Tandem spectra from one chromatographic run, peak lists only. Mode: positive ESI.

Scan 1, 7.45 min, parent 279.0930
113.153;24
123.130;65
133.129;21
139.091;25
141.145;55
149.133;69
153.170;23
167.173;31
201.176;26
205.091;401
207.198;44
209.230;21
217.262;61
219.235;78
233.294;157
235.257;33
236.297;26
247.268;66
249.248;21
251.296;85
261.287;999
262.274;45

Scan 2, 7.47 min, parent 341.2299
123.069;25
235.189;32
239.221;32
240.199;28
241.205;27
265.241;32
267.288;26
277.274;110
281.314;47
295.300;79
296.363;26
305.299;149
309.277;999
323.289;389

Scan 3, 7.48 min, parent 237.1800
113.093;96
114.131;66
115.111;42
123.126;40
149.081;50
151.114;24
153.115;26
161.191;31
168.178;27
175.186;41
177.222;177
179.177;127
181.128;40
191.149;62
195.140;207
201.235;70
207.226;23
209.181;21
219.274;999

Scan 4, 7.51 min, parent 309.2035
140.185;24
147.139;27
151.120;62
153.190;55
155.182;53
165.069;49
166.987;24
183.162;26
195.185;50
199.220;34
207.196;26
208.163;54
211.163;32
215.952;20
221.274;51
225.226;56
233.285;48
235.115;51
245.268;103
249.237;124
253.258;80
262.739;21
267.318;32
273.210;201
277.250;780
291.281;999
292.016;74

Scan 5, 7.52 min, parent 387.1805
97.091;46
103.097;20
105.100;999
109.132;32
119.060;68
127.088;151
137.009;28
145.003;52
187.097;196
201.172;46
233.221;48
241.210;117
245.190;67
263.169;219
265.160;144
281.218;649
331.275;20
341.160;32
342.377;38
369.319;80
370.377;29

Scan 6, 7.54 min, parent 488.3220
123.166;133
139.171;85
179.207;57
213.208;70
237.229;73
255.265;54
295.368;93
327.358;109
358.442;68
362.376;142
367.382;84
372.395;83
374.272;130
376.458;276
383.452;103
385.339;61
386.412;272
387.334;95
388.457;192
401.345;326
409.452;86
411.408;91
414.430;75
425.431;596
428.505;213
429.490;84
430.404;210
443.451;542
445.408;54
452.504;100
453.509;207
456.426;146
469.534;65
470.436;999
471.447;657
479.773;228

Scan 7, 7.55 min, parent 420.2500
96.047;35
106.914;50
111.044;221
129.054;296
130.058;142
149.968;46
153.127;41
183.101;109
184.104;91
185.105;83
201.111;816
202.115;697
203.117;717
255.157;54
257.164;65
312.153;66
313.154;67
318.690;43
331.165;292
367.652;45
369.119;53
375.247;362
385.212;77
395.653;59
403.222;999

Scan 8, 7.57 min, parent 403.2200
183.150;20
184.176;20
201.128;521
202.123;472
203.177;401
256.299;24
257.271;31
275.311;24
311.252;37
312.344;96
313.257;153
329.287;201
330.252;548
331.243;999
332.052;33
343.337;24
367.372;28
371.252;28
384.350;99
385.386;295
386.337;50

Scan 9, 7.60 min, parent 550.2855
287.225;813
287.864;87
415.309;60
473.387;999
474.061;56
515.443;26
531.683;25
533.283;373
542.027;59

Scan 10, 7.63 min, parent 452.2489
97.088;24
123.085;25
340.263;33
341.164;65
378.462;33
381.381;59
382.409;28
388.386;275
389.403;999
392.300;31
394.455;53
406.428;180
407.345;728
408.345;31
417.462;20
418.382;21
420.417;53
433.443;36
434.419;275
435.300;207

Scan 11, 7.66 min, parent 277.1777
123.080;13
137.096;14
149.023;151
149.060;120
163.073;10
175.076;9
189.091;17
203.070;10
217.086;10
217.122;17
219.174;13
221.081;13
231.138;17
233.151;26
245.151;427
247.167;11
259.132;38
259.169;11
259.206;15
277.175;999

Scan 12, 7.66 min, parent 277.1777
123.140;47
149.085;375
151.156;22
155.156;65
181.212;38
189.211;73
201.242;35
202.238;21
203.137;256
203.836;39
205.104;191
207.246;37
217.212;199
219.275;103
231.255;107
233.174;40
245.299;959
259.293;999
260.245;77

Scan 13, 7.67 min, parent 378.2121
99.119;229
127.171;67
155.204;110
223.212;32
231.256;44
237.100;40
247.817;58
290.187;40
294.300;83
314.679;40
315.367;161
318.358;100
322.210;61
333.338;265
343.388;54
346.419;276
360.432;999
361.360;406

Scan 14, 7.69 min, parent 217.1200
95.056;64
128.954;22
145.175;135
146.151;42
147.087;196
149.055;252
155.146;232
158.203;132
159.182;320
161.157;371
161.995;46
171.201;175
171.884;24
173.199;382
175.222;534
176.090;354
187.174;21
189.172;999
190.226;37

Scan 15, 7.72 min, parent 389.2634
106.121;133
113.017;85
127.106;63
129.143;50
137.165;36
138.151;54
141.186;46
155.139;67
169.126;154
187.174;51
219.157;84
227.248;37
269.298;108
283.291;84
284.248;97
295.313;64
306.254;132
307.384;54
313.322;125
316.359;140
326.083;44
327.303;537
330.200;78
331.309;67
334.395;46
343.755;42
345.380;343
348.383;42
349.329;42
355.402;110
358.386;85
360.398;236
372.413;999
373.327;320

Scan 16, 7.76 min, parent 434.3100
99.044;23
105.070;999
106.073;539
107.077;110
111.044;30
119.049;28
121.065;342
122.068;192
123.070;37
123.080;23
129.054;69
130.058;38
147.065;71
148.069;37
268.127;20
269.128;24
376.259;119
387.250;57
389.186;37
434.310;51

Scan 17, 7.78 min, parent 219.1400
123.053;223
125.167;161
131.886;30
134.840;40
137.023;99
138.965;34
141.188;43
145.158;214
145.910;33
149.150;717
152.888;27
161.172;999
162.147;217
165.112;30
175.198;793
175.893;128
178.106;292
178.840;36
183.231;79
192.242;137

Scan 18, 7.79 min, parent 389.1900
105.121;999
106.110;630
107.106;209
127.133;136
128.068;131
129.139;104
140.148;538
145.134;61
187.144;286
188.153;249
189.126;134
235.247;61
241.181;126
242.248;132
243.254;119
263.224;70
264.284;167
265.228;252
266.288;104
267.178;187
274.287;70
281.172;147
282.171;395
283.187;649
326.394;52
329.393;108
331.373;77
332.402;69
343.402;165
345.331;80
348.234;190
353.320;69
357.312;136
361.340;57
371.373;890
372.395;181

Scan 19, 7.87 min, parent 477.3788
364.439;163
376.430;999
377.411;616
378.431;131
419.438;24
432.509;28
445.425;29
459.546;45
460.476;43
468.788;23

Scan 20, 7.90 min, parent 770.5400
267.201;168
353.405;159
355.386;166
394.441;124
426.226;137
444.458;138
464.262;180
512.430;168
554.454;171
598.211;297
609.012;127
613.474;113
615.510;141
629.940;222
632.706;124
635.536;154
641.450;295
650.976;141
652.206;336
653.582;116
656.456;220
664.271;132
668.115;174
685.283;375
694.546;155
698.649;243
707.516;137
712.521;164
723.285;188
732.567;226
734.734;245
735.774;390
738.709;163
752.606;999
753.818;732
762.043;155

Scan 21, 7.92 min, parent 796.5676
256.091;128
271.223;175
363.449;248
393.458;127
421.668;95
443.395;87
451.475;344
458.514;83
463.396;129
464.346;183
510.460;111
580.614;104
581.366;165
587.461;94
589.789;110
590.547;159
604.273;110
613.188;104
617.124;229
625.705;115
675.131;144
676.298;92
678.562;290
691.487;111
695.528;196
709.867;133
710.700;172
738.743;337
740.271;155
744.636;158
749.313;280
751.562;236
754.385;175
765.401;86
779.319;999
780.034;144

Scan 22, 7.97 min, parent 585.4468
138.177;329
210.234;999
210.924;131

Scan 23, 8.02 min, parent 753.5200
116.043;47
267.209;46
273.961;44
376.261;660
377.263;999
378.266;520
461.499;49
479.299;50
535.841;48
682.451;50

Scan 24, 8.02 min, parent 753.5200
376.375;586
377.379;999
378.374;652

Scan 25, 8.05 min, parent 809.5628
211.251;36
217.216;41
219.276;30
293.159;48
341.227;36
358.981;46
372.086;41
412.234;62
416.357;89
432.355;199
434.328;999
497.454;35
498.318;57
533.432;50
550.614;55
558.848;35
571.428;81
588.492;39
609.727;59
614.271;59
623.634;40
676.016;65
679.512;44
699.718;55
704.558;73
707.204;33
722.890;37
735.789;51
747.737;99
751.551;57
761.607;33
777.564;71
778.551;59
780.552;59
791.615;220
792.466;335

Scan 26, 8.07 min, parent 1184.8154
245.756;201
279.295;254
311.068;281
381.018;169
431.115;200
515.451;205
565.629;165
601.516;176
627.485;446
651.197;280
699.364;260
703.453;304
717.775;169
775.105;220
786.032;177
801.943;174
910.047;357
973.119;213
987.990;206
991.138;232
992.813;181
1030.866;264
1039.433;267
1061.557;204
1072.763;168
1081.833;195
1091.397;252
1111.576;280
1126.985;805
1134.487;999
1156.898;177
1161.807;177
1167.360;189
1173.153;247
1175.987;177
1180.789;229

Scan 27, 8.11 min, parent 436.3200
373.372;22
376.451;192
377.441;999
404.380;40
418.369;160
419.395;136

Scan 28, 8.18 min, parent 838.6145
208.101;550
261.251;62
451.943;57
463.511;150
478.165;64
501.591;77
580.685;62
588.713;55
622.650;54
631.806;603
632.503;99
636.594;53
653.771;661
655.576;97
665.255;60
671.837;74
678.133;85
737.403;87
740.932;156
744.182;218
750.814;61
751.737;999
753.136;54
755.330;80
765.234;99
780.619;179
789.298;110
793.606;114
794.599;97
803.611;108
806.639;99
808.636;287
811.522;53
820.577;227
821.697;767
829.866;189

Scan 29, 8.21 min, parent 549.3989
156.172;86
174.178;196
376.393;572
377.329;26
530.811;39
531.562;999
532.385;30

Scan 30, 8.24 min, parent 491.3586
376.432;999
377.072;104
433.515;139
473.505;26

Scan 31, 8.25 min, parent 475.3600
100.112;696
376.259;999
475.362;146

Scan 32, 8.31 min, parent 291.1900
121.116;37
123.085;67
137.103;44
149.054;235
149.967;41
159.156;31
163.178;103
165.207;30
169.146;74
177.208;52
179.218;72
189.107;96
193.229;31
195.240;47
203.174;82
207.219;50
209.122;527
215.228;59
217.211;129
218.229;66
219.279;40
221.272;52
227.276;34
231.176;259
233.163;234
234.130;36
235.262;65
245.194;285
247.292;69
249.165;88
255.262;171
259.160;38
263.314;120
272.278;70
273.244;999
274.223;334

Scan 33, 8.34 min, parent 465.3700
304.025;21
333.398;23
353.241;21
376.454;432
377.445;999
378.445;593
379.226;45
381.418;22
387.339;21
402.410;94
403.309;30
405.500;82
407.471;47
409.292;37
419.450;63
421.406;51
429.515;44
433.435;64
437.490;23
446.657;72
447.438;157

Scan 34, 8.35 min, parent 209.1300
107.943;22
123.165;25
125.040;160
126.065;272
139.173;27
149.180;98
153.126;256
163.201;61
167.158;79
181.220;90
191.177;999
192.108;121

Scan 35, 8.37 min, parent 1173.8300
262.704;228
362.327;452
548.440;345
644.147;309
781.721;267
788.533;256
820.246;218
831.355;419
850.608;343
866.655;299
867.708;431
901.588;244
907.752;221
909.501;330
951.825;242
985.916;218
1023.267;235
1041.593;230
1046.860;297
1056.576;474
1061.060;230
1075.919;621
1083.581;241
1087.045;410
1093.805;674
1095.233;292
1096.690;386
1114.682;374
1130.026;276
1131.260;393
1135.837;301
1142.048;278
1143.432;523
1156.106;660
1157.124;999
1157.968;316

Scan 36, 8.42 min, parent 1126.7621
221.979;232
551.375;410
568.301;403
582.162;266
610.915;464
688.309;278
733.878;280
740.001;270
742.143;233
770.069;340
770.765;290
787.949;294
793.625;421
796.142;631
828.651;269
844.464;587
848.885;233
855.887;423
886.712;559
960.899;369
1022.006;308
1024.766;359
1026.904;388
1052.250;567
1056.611;252
1072.252;730
1077.286;345
1083.121;514
1085.170;561
1090.826;446
1094.328;257
1095.555;266
1104.907;267
1107.421;999
1108.673;579
1109.836;707

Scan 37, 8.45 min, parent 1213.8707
277.715;156
330.784;149
448.148;318
567.617;545
618.804;552
644.715;155
671.903;410
682.957;146
746.337;158
765.607;247
766.712;213
810.366;260
852.591;148
856.069;396
862.254;152
870.580;213
872.337;153
876.548;238
880.925;181
915.177;171
923.867;434
931.854;176
978.557;451
1036.149;870
1063.764;649
1069.576;140
1100.618;346
1107.633;140
1126.742;757
1129.894;433
1152.331;601
1155.948;557
1175.128;166
1183.475;999
1205.687;683
1207.489;286

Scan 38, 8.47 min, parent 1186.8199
233.971;154
410.900;160
438.183;243
461.186;166
513.205;204
592.310;184
629.694;587
631.366;365
732.066;169
756.113;163
784.622;192
812.223;186
822.119;349
840.807;229
856.952;171
874.442;201
880.414;190
902.895;384
941.961;279
966.863;425
978.497;186
996.876;176
998.668;999
1004.793;494
1018.581;390
1025.027;507
1078.139;220
1088.072;224
1100.198;617
1113.677;213
1119.932;152
1132.921;180
1148.807;197
1157.609;391
1168.959;672
1170.286;730

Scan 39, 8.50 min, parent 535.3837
142.123;999
160.133;646
376.259;141

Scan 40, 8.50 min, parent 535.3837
142.165;45
160.179;125
376.438;718
377.296;33
517.538;999
518.233;48

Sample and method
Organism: Homo sapiens
MS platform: LTQ Orbitrap Velos
Study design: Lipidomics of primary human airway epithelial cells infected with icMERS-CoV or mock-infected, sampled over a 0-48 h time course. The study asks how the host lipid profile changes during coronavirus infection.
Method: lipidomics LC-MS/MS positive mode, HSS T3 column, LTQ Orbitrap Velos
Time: 0 h
Treatment: mock infection
Material: primary human airway epithelial cells
Data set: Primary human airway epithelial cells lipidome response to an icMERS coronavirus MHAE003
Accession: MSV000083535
